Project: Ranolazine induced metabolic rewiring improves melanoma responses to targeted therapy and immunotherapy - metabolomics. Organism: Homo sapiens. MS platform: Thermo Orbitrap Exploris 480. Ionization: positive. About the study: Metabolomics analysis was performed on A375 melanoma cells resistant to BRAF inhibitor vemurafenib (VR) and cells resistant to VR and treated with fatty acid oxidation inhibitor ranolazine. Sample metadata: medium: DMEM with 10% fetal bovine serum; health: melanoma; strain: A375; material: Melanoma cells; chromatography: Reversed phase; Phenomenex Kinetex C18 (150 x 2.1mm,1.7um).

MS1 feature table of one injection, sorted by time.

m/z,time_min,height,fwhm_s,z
137.082,2.38,1.6e5,1,-
108.056,2.38,1.4e5,2,-
138.066,2.38,1.4e5,1,-
202.109,2.38,1.4e5,6,-
152.082,2.38,1.4e5,1,-
190.109,2.38,1.3e5,2,-
120.056,2.38,1.3e5,1,-
282.677,2.38,1.3e5,3,-
160.074,2.38,1.2e5,2,-
200.093,2.38,1.2e5,1,-
135.079,2.38,1.1e5,3,-
165.077,2.38,9.8e4,1,-
112.520,2.38,9.1e4,4,-
177.077,2.38,7.6e4,1,-
188.093,2.38,7.3e4,2,-
176.093,2.38,7.3e4,4,-
204.124,2.38,7.1e4,5,-
129.102,2.38,7.0e4,9,-
179.064,2.38,5.7e4,20,-
189.113,2.38,5.4e4,8,-
299.258,2.38,5.2e4,6,-
414.306,2.38,5.0e4,2,-
162.090,2.38,5.0e4,5,-
660.490,2.38,5.6e5,1,1
262.163,2.38,5.2e5,4,2
530.288,2.38,2.3e5,2,1
665.445,2.38,7.3e4,1,-
383.204,2.38,6.8e4,3,-
431.179,2.38,5.9e4,4,-
666.552,2.38,5.7e4,4,-
709.471,2.38,5.5e4,1,-
421.233,2.39,5.8e5,1,1
90.008,2.39,2.2e5,12,-
200.201,2.39,1.0e5,2,-
502.280,2.39,8.9e4,1,-
306.264,2.39,7.9e4,2,-
209.013,2.39,4.9e4,20,-
616.463,2.39,7.6e5,2,1
621.419,2.39,8.6e4,2,-
709.167,2.39,8.1e4,3,-
183.160,2.39,5.4e4,13,-
171.160,2.40,5.9e4,11,-
156.150,2.40,5.8e4,5,-
572.437,2.40,8.1e5,2,1
577.392,2.40,1.3e5,1,-
707.169,2.41,2.1e5,3,1
533.366,2.41,1.6e5,1,1
667.177,2.41,8.4e4,3,1
78.024,2.41,8.0e4,2,-
139.123,2.41,6.3e4,5,-
176.106,2.41,1.8e5,9,-
154.098,2.41,9.2e4,7,-
193.145,2.41,6.6e4,10,-
197.103,2.41,6.0e4,9,-
149.023,2.42,3.8e5,2,-
489.340,2.42,1.7e5,1,1
205.086,2.42,9.5e4,2,-
208.069,2.42,1.0e5,2,-
445.314,2.43,2.5e5,2,1
142.134,2.43,1.0e5,6,-
258.243,2.43,5.6e4,3,-
396.332,2.43,1.1e6,1,1
401.287,2.43,4.0e5,1,1
311.179,2.43,6.7e4,4,-
352.306,2.43,7.2e5,1,1
357.261,2.43,3.5e5,1,1
335.279,2.43,3.2e5,1,1
166.097,2.43,2.6e5,4,-
379.305,2.43,8.0e4,1,-
390.321,2.44,6.8e5,3,1
308.280,2.44,4.1e5,1,1
373.295,2.44,3.9e5,3,1
291.253,2.44,2.9e5,1,1
234.624,2.44,1.1e5,2,-
411.251,2.44,9.3e4,2,-
140.082,2.44,1.2e6,2,1
313.235,2.44,2.9e5,1,-
121.064,2.44,1.2e5,2,-
108.068,2.44,8.5e4,2,-
141.066,2.44,6.3e4,4,-
408.293,2.44,5.1e4,11,-
556.303,2.45,6.3e4,3,-
179.129,2.46,1.3e5,10,-
558.288,2.46,7.2e4,2,-
112.520,2.46,6.8e4,3,-
210.171,2.46,5.6e4,5,-
227.409,2.47,8.9e5,1,-
516.296,2.47,1.5e5,1,1
521.251,2.47,5.6e4,1,-
427.267,2.47,8.4e4,5,1
722.505,2.48,5.1e4,2,-
315.174,2.49,2.1e5,1,-
634.453,2.49,6.2e4,2,-
590.426,2.50,6.5e4,3,-
123.079,2.51,7.9e5,1,1
95.061,2.51,4.3e5,1,-
122.071,2.51,4.2e5,1,-
98.071,2.51,3.2e5,1,-
96.068,2.51,2.6e5,1,-
125.071,2.51,2.2e5,1,-
136.087,2.51,2.2e5,1,-
114.074,2.51,2.1e5,1,-
107.061,2.51,1.7e5,1,-
96.056,2.51,1.7e5,1,-
152.118,2.51,1.6e5,2,-
138.066,2.51,1.5e5,1,-
129.066,2.51,1.5e5,1,-
167.093,2.51,1.5e5,1,-
121.064,2.51,1.2e5,1,-
135.079,2.51,1.2e5,1,-
82.053,2.51,1.1e5,1,-
148.087,2.51,1.1e5,1,-
100.059,2.51,9.4e4,2,-
117.066,2.51,8.0e4,1,-
134.071,2.51,5.6e4,2,-
162.090,2.51,5.0e4,2,-
195.160,2.51,4.9e4,2,-
100.063,2.51,1.6e5,1,-
85.040,2.51,1.2e5,2,-
100.039,2.51,1.1e5,1,-
670.206,2.51,6.6e4,4,1
149.095,2.51,5.9e4,6,-
637.494,2.52,3.4e5,2,1
659.476,2.52,1.3e5,2,1
99.014,2.52,1.0e5,1,-
546.400,2.52,7.9e4,2,-
586.453,2.52,5.9e4,1,-
502.374,2.52,1.2e5,2,-
502.317,2.53,2.1e5,1,1
139.988,2.53,1.9e5,35,-
414.321,2.53,1.6e5,2,1
458.348,2.53,1.6e5,2,1
485.290,2.53,1.0e5,1,-
507.272,2.53,9.1e4,2,-
564.332,2.53,8.2e4,2,-
542.426,2.53,8.0e4,2,-
419.277,2.53,7.3e4,2,-
463.303,2.53,5.8e4,2,-
184.986,2.53,6.4e5,27,-
90.507,2.53,2.0e5,18,-
498.400,2.53,1.0e5,3,-
370.295,2.53,1.0e5,2,-
454.374,2.53,9.3e4,4,-
333.335,2.53,8.6e4,12,-
138.995,2.53,7.6e4,38,-
432.257,2.53,5.5e4,3,-
375.251,2.53,5.2e4,2,-
67.042,2.54,5.8e4,26,-
143.959,2.54,5.7e4,21,-
410.348,2.55,1.5e5,2,1
415.303,2.55,5.0e4,3,-
366.321,2.55,1.9e5,2,-
371.277,2.55,1.0e5,2,-
112.520,2.55,7.7e4,2,-
349.295,2.55,5.8e4,1,-
128.118,2.56,1.1e6,2,1
140.082,2.56,1.0e6,1,-
111.092,2.56,6.6e5,2,-
123.079,2.56,6.1e5,2,-
101.035,2.56,2.5e5,2,-
98.071,2.56,2.5e5,1,-
136.087,2.56,2.4e5,2,-
138.103,2.56,2.2e5,2,-
155.129,2.56,2.1e5,2,-
140.118,2.56,1.9e5,2,-
72.081,2.56,1.8e5,1,-
114.103,2.56,1.7e5,1,-
322.295,2.56,1.7e5,2,-
96.068,2.56,1.6e5,2,-
327.251,2.56,1.4e5,2,-
96.056,2.56,1.3e5,2,-
125.107,2.56,1.3e5,2,-
107.061,2.56,1.3e5,2,-
305.269,2.56,1.1e5,2,-
142.134,2.56,9.2e4,1,-
156.150,2.56,5.7e4,1,-
71.060,2.56,5.1e4,4,-
443.240,2.56,5.0e4,2,-
463.131,2.56,1.2e5,2,-
480.157,2.56,1.1e5,1,-
445.120,2.56,5.5e4,2,-
530.311,2.56,5.4e4,1,-
219.119,2.56,9.9e4,2,-
241.630,2.56,9.0e4,2,-
199.603,2.56,8.2e4,2,-
330.213,2.57,6.1e5,1,2
188.000,2.57,5.8e5,2,-
240.630,2.57,3.9e5,2,2
381.131,2.57,3.1e5,2,1
350.726,2.57,2.3e5,1,2
303.253,2.57,2.2e5,2,-
285.242,2.57,1.7e5,2,-
211.206,2.57,1.7e5,2,-
804.552,2.57,1.6e5,4,-
140.068,2.57,1.4e5,2,-
544.863,2.57,9.0e4,2,2
685.436,2.57,7.5e4,2,-
551.871,2.57,6.0e4,2,-
425.215,2.57,9.4e5,4,1
507.272,2.57,7.3e4,2,-
